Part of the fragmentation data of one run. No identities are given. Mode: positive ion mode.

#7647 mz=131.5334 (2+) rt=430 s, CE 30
m/z:
69.9935 78.9989 86.0964 88.0042 90.5069 91.0088 91.5046 99.5121 100.0140 100.5098 111.0201 111.5218 112.0178 131.5334
Relative:
3 13 23 12 75 4 10 57 3 8 100 8 15 12

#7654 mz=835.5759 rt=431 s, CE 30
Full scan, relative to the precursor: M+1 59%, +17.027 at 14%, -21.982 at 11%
m/z:
184.0732 835.5745
Relative:
1 100

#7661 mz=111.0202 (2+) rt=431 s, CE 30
m/z:
69.9937 78.9990 79.9967 83.9968 88.0042 90.5069 91.0091 91.5046 97.9999 99.5122 100.5100 111.0202 115.9641 131.5335 133.9745 138.9801
Relative:
7 43 4 14 23 100 5 9 4 50 5 56 12 4 5 7

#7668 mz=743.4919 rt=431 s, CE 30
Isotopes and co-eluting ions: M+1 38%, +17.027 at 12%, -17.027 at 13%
m/z:
184.0732 306.2787 307.2827 308.2942 743.4904
Relative:
4 1 1 1 100

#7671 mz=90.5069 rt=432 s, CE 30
m/z:
44.0495 72.0808
Relative:
100 11

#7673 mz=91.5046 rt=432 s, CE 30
m/z:
45.2220 48.7134 57.3952 59.8812 66.3097 66.3148 82.0783 84.7536
Relative:
87 93 100 99 86 76 91 86

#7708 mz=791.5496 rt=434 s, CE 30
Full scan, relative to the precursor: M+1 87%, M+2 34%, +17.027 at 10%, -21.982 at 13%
m/z:
87.9515 89.0596 184.0734 307.2631 791.5486
Relative:
5 1 2 1 100

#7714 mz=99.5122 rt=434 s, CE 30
m/z:
44.0495 58.0288 69.0335 72.0805 82.0648 83.0852
Relative:
47 99 62 99 66 100

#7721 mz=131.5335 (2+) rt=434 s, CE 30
m/z:
69.9936 78.9990 86.0964 88.0042 90.5069 91.0088 91.5046 99.5122 100.0141 100.5098 111.0202 111.5218 112.0179 115.9640 131.5334 138.9800
Relative:
4 13 19 13 89 6 11 62 4 7 100 8 11 4 11 4

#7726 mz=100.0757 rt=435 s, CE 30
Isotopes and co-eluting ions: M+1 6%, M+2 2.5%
m/z:
59.0604 100.0757
Relative:
4 100

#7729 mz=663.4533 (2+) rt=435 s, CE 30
m/z:
309.2791 439.2031 495.2657 496.2696 551.3286 552.3319 607.3910 663.4438
Relative:
8 14 100 7 73 5 22 4

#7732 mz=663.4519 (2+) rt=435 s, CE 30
m/z:
309.2790 439.2033 495.2658 496.2695 551.3287 552.3323 607.3913 663.4541
Relative:
10 13 100 5 73 4 23 4

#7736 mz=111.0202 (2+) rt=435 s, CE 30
m/z:
69.9936 78.9989 79.9966 83.9967 88.0042 90.5069 91.0091 91.5046 97.9996 99.5122 100.5098 111.0202 115.9640 131.5335 133.9745 138.9803
Relative:
6 39 4 15 20 100 5 8 4 52 4 60 12 5 5 7

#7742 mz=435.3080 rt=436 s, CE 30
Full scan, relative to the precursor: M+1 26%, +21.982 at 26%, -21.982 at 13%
m/z:
89.0595 133.0861 257.2268 435.3080
Relative:
1 1 2 100

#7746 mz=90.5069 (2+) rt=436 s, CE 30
m/z:
44.0495 56.8338 72.0808 78.9989 111.0208 122.2459 134.5737
Relative:
100 7 19 10 6 7 8

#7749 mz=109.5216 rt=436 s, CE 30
m/z:
42.0338 68.9934 77.0010 77.9987 82.9966 87.0039 89.0083 90.0083 98.0136
Relative:
21 13 7 96 5 48 100 5 31

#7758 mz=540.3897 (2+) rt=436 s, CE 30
m/z:
133.0860 161.1325 177.1123 229.1951 239.1491 257.2264 258.2297 268.2997 284.2946 327.2029 329.2475 330.2513 522.5242
Relative:
27 16 8 32 4 100 4 4 6 4 73 4 19

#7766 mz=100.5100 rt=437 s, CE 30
m/z:
59.0604 60.0444
Relative:
100 13

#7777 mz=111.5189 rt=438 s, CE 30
m/z:
42.0338 69.9937 70.9913 78.9990 79.9967 83.9968 84.9945 88.0042 89.0019 91.0089 93.0021 97.9999 98.9972 100.0138
Relative:
28 12 6 100 36 44 18 49 19 16 7 12 5 7

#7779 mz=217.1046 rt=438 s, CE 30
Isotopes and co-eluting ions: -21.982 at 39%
m/z:
114.9519 135.9262 197.9506 217.1046
Relative:
1 1 1 100

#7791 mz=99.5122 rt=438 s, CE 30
m/z:
44.0494 55.0542 58.0289 69.0337 70.9130 72.0808 83.0856
Relative:
48 77 41 77 26 100 51

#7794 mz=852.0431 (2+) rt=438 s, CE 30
m/z:
184.0730 305.1578 311.2947 312.2983 393.2088 437.2362 481.2617 525.2894 569.3127 1375.7668 1376.7632 1377.8508 1419.8070 1421.8862 1465.9242 1466.9432 1509.9446 1553.9808
Relative:
14 7 100 14 9 11 15 14 8 34 17 8 8 9 9 7 9 8

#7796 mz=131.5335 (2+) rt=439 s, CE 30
m/z:
69.9936 78.9990 83.9968 86.0964 88.0042 90.5069 91.0089 91.5046 99.5122 100.5098 111.0202 111.5218 112.0178 115.9640 131.5334 138.9800
Relative:
5 16 4 3 9 100 6 11 52 6 71 6 9 5 7 4

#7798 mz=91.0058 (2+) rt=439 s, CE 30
m/z:
79.4981 86.5795 160.7323
Relative:
100 79 68

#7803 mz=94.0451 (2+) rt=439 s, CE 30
m/z:
53.0185 62.0238 62.5243 71.0291 71.5297 73.5318 74.0327 82.0138 82.5371 83.0379 94.0451 102.5527 114.5582 117.1386
Relative:
6 44 5 46 6 81 11 4 74 11 100 3 8 3

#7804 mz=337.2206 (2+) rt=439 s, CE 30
m/z:
79.0541 81.0699 83.0855 93.0698 95.0855 97.1013 107.0851 109.1012 121.1012 123.1169 135.1170 149.1328 185.0112 199.0265 199.1332 213.1492 227.1637 241.1796
Relative:
12 100 28 15 67 18 10 32 17 19 11 10 13 11 11 12 13 12

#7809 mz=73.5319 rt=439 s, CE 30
m/z:
46.0651 46.1456 49.7918 49.7996 56.0496 57.0336 57.0701
Relative:
100 7 6 7 22 9 16

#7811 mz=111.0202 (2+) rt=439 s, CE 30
m/z:
69.9936 78.9990 79.4974 79.9967 83.9968 88.0042 90.5069 91.0056 91.5046 97.9999 99.5122 100.0113 100.5098 111.0202 115.9640 131.5334 133.9748 138.9802
Relative:
8 41 5 4 18 19 100 11 9 4 48 6 5 52 11 4 5 7

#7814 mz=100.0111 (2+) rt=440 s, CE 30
m/z:
59.0604
Relative:
100

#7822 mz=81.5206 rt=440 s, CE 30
m/z:
42.0338 54.0338 56.9648 61.0074 70.0126 79.0178
Relative:
29 60 41 47 100 52

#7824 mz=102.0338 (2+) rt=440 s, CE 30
m/z:
49.4993 56.9648 58.5046 61.0073 61.5091 70.0126 70.5145 79.0179 81.5206 82.0225 90.5258 102.0338 122.5472
Relative:
8 9 5 74 3 100 4 32 95 6 28 33 3

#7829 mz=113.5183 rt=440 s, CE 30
m/z:
42.0338 71.9901 80.9954 81.9953 85.9932 86.9930 90.0007 91.0005 92.0056 93.0053 94.9985 99.9964 102.0110
Relative:
24 11 100 24 37 9 50 14 4 13 5 10 4

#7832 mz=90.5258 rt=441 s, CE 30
m/z:
44.0495 78.9994 79.9276
Relative:
92 100 75

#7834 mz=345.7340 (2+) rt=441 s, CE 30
m/z:
81.0699 83.0855 85.1011 95.0855 97.1012 109.1012 123.1170 181.0519 209.0836 215.0215 229.0373 231.0158 243.0162 257.0312 271.0497 338.1653 383.2087 411.2042
Relative:
76 39 70 100 20 62 43 16 21 21 20 19 26 23 17 16 15 45

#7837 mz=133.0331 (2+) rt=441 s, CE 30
m/z:
70.9913 79.9967 84.9945 89.0019 91.5046 92.0057 92.5033 100.5099 101.0111 101.5086 112.0179 112.5190 113.0166 117.9595 140.9754
Relative:
5 17 5 9 100 11 16 48 5 8 62 9 9 5 4

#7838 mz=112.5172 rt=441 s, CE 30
m/z:
42.0338 70.9914 79.9967 80.9954 84.9944 85.9931 89.0019 90.0005 92.0060 93.9997 98.9975 101.0108
Relative:
20 12 100 11 41 6 43 5 15 6 11 9

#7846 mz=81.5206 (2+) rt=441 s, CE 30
m/z:
42.0338 46.9530 49.4993 56.9647 61.0073 70.0126 81.5206 90.5260 105.3132 114.1586
Relative:
25 15 37 38 100 51 53 17 16 13

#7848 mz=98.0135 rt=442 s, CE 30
m/z:
56.9648
Relative:
100

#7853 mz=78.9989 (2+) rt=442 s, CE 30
m/z:
111.8330 143.1896
Relative:
89 100

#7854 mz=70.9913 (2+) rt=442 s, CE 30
m/z:
67.9581 116.1996 136.9787
Relative:
82 100 100

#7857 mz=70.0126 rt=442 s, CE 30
m/z:
44.0692 45.6051 50.0957 66.7808
Relative:
87 100 100 96

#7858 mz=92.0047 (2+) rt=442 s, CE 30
m/z:
46.7255 58.2591 60.0637 81.4768 96.3846 118.1962 118.9278
Relative:
89 79 83 100 95 74 86

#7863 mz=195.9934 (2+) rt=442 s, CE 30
m/z:
92.9664 108.9614 110.9771 113.9403 125.9641 126.9724 128.9877 131.9511 133.9928 137.9641 149.9876 153.9592 154.9669 155.9746 172.9773 178.9906 179.9906 195.9936
Relative:
60 20 28 46 52 39 9 19 10 19 21 24 100 16 22 56 10 30

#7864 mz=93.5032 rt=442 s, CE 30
m/z:
42.0338 53.0185 62.0238 67.0216 71.0291 74.0331 81.9959 82.0137
Relative:
4 10 100 9 86 3 6 8

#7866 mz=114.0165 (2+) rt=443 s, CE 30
m/z:
72.9902 80.9955 81.4974 81.9954 86.9931 90.0007 91.0006 92.5035 93.0053 93.5033 94.0052 101.5086 102.0104 102.5085 114.0165 121.9569 139.9673 144.9725
Relative:
10 8 6 51 10 6 42 12 17 100 7 8 12 58 63 13 7 8

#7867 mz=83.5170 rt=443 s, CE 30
m/z:
42.0338
Relative:
100

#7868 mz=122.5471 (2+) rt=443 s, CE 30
m/z:
56.9648 61.0073 61.5091 70.0126 70.5144 79.0179 81.5205 82.0226 90.5258 102.0338 122.5471 124.0868
Relative:
4 84 4 85 4 23 100 6 29 33 3 7

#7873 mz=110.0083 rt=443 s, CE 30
m/z:
42.0338 69.9936 77.9983 78.9989 83.9967 88.0042 89.0082 98.0004 98.0135
Relative:
31 15 9 100 27 60 50 4 13

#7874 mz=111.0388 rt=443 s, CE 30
m/z:
42.0339 69.9937 78.9990 79.9965 83.9968 84.9944 88.0043 91.0057 93.0018 97.9998 100.0115
Relative:
19 13 100 6 42 4 41 16 4 10 8

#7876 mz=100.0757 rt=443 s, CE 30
m/z:
59.0603 100.0757
Relative:
3 100

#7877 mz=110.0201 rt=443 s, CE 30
m/z:
42.0338 68.9935 69.9936 77.9985 78.9990 82.9967 83.9967 87.0042 88.0043 89.0083 93.0020 98.0000 98.0135 110.0206
Relative:
34 4 16 13 100 5 38 5 51 49 7 13 12 5

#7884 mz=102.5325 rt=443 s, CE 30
m/z:
42.0338 56.9648 61.0073 70.0126 79.0179 82.0226
Relative:
5 11 100 75 17 4

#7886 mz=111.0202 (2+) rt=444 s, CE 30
m/z:
69.9936 78.9990 79.4974 83.9968 88.0043 90.5070 91.0065 91.5046 98.0000 99.5122 100.0120 111.0203 115.9640 131.5335 133.9747 138.9801
Relative:
9 46 4 19 19 100 9 7 5 54 5 50 12 4 5 9

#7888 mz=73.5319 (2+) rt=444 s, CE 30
m/z:
46.0652 51.3390 56.0495 57.0336 62.0239 73.5320 100.1127 112.5495
Relative:
100 16 99 27 43 24 25 19

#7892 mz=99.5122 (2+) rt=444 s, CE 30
m/z:
98.9842 100.0390 100.0757 100.1124
Relative:
2 1 100 2

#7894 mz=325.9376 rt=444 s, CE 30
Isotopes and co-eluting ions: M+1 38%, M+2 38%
m/z:
57.0699 71.0856 75.0712 83.0852 86.1046 95.0854 135.9995 198.8888 213.7927 224.9556 233.9003 243.0177 243.8844 261.8946 284.9111 302.9766 306.1248
Relative:
78 84 32 40 34 71 35 28 32 30 42 34 100 41 56 39 31

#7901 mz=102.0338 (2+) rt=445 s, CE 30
m/z:
49.4993 56.9648 61.0073 61.5091 70.0126 70.5144 79.0179 81.5206 82.0225 90.5258 102.0338
Relative:
5 8 100 4 80 3 17 66 5 13 11

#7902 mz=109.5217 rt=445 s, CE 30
m/z:
42.0338 68.9933 77.0011 77.9987 82.9965 86.0062 87.0040 89.0083 90.0085 98.0136
Relative:
32 18 5 100 13 3 43 94 4 31

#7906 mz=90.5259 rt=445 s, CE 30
m/z:
44.0495 61.9073 78.9987
Relative:
100 22 33

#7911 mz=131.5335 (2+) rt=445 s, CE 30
m/z:
69.9936 78.9989 83.9968 86.0964 88.0042 90.5069 91.0089 91.5046 99.5121 100.0140 100.5098 111.0201 111.5218 112.0178 115.9640 131.5334 138.9800
Relative:
5 16 4 7 10 100 6 11 60 4 7 66 6 8 5 5 4

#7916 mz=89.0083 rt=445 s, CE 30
m/z:
42.0339 46.0651 72.0445 75.9350 77.9988 87.0039 89.0083
Relative:
35 69 83 28 100 93 66

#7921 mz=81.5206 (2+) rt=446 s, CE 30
m/z:
45.7360 50.5141 52.6902 54.5092 56.5864 56.9647 61.0075 70.0126 107.5800 160.2644
Relative:
37 36 44 36 38 57 100 89 36 42

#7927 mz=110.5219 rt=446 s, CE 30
m/z:
42.0338 68.9934 69.9936 77.9987 78.9990 82.9967 83.9967 87.0040 88.0042 91.0085 93.0020 97.9997
Relative:
23 10 12 26 100 8 37 9 55 4 5 13

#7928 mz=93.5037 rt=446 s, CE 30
m/z:
42.0338 53.0189 62.0238 67.0217 71.0291 81.9959 82.0139 91.0012
Relative:
3 7 86 8 100 13 6 6

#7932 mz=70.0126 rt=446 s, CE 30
m/z:
40.9975 41.4141 41.5185 42.9198 45.2885 52.8245 53.1714 55.4433
Relative:
90 82 98 91 95 99 100 89

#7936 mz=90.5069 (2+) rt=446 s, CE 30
m/z:
44.0495 50.7831 173.1269
Relative:
100 14 13

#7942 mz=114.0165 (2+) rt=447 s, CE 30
m/z:
68.0494 72.9904 81.9957 90.0008 91.0007 92.5035 93.0043 93.5035 94.0033 94.5024 101.5087 102.0101 102.5086 114.0168 121.9564 143.9740 144.9842 145.9712
Relative:
9 10 64 8 58 10 39 100 18 8 8 16 68 87 12 21 9 8

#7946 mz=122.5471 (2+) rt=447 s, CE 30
m/z:
61.0073 70.0126 79.0178 81.5205 82.0225 88.0230 90.5258 91.0278 99.5310 102.0338 102.5355 110.5414 111.0389 122.5470
Relative:
29 71 52 90 6 3 65 4 3 100 9 4 6 16

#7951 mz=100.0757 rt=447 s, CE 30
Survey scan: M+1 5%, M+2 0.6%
m/z:
59.0604 100.0756
Relative:
1 100

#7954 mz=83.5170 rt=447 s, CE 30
m/z:
42.0338
Relative:
100

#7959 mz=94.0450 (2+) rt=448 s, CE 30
m/z:
53.0184 62.0238 62.5244 67.0215 71.0291 71.5299 73.5318 74.0325 81.9958 82.0141 82.5371 82.9943 83.0377 91.0012 94.0451 102.5530 114.5583
Relative:
7 57 3 3 76 6 94 12 9 4 100 5 12 4 91 3 7

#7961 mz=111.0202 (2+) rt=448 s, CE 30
m/z:
69.9936 78.9989 79.4980 79.9966 83.9967 88.0042 90.5069 91.0058 91.5045 97.9997 99.5122 100.0128 100.5098 111.0201 115.9640 133.9745 138.9800
Relative:
7 49 3 4 16 24 100 6 7 5 55 5 4 46 13 6 8

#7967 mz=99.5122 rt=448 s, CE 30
m/z:
58.0289 69.0335 82.0288
Relative:
50 100 32

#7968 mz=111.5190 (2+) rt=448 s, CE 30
m/z:
69.9936 78.9989 79.9966 83.9968 84.9944 88.0042 89.0019 90.5069 91.0066 91.5046 97.9997 99.5122 100.0127 100.5098 111.5204 115.9640 133.9745 138.9799
Relative:
7 52 19 15 6 26 10 100 7 41 5 59 6 22 5 12 7 8

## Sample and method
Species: Lacticaseibacillus casei
MS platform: Thermo Orbitrap Exploris 120
This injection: medium: MRS; genotype: wild type; dose: 1.5 mM; method: positive ion mode, reversed phase; material: bacterial cells; time: 2 hours; treatment: hydrogen peroxide oxidative stress
Project: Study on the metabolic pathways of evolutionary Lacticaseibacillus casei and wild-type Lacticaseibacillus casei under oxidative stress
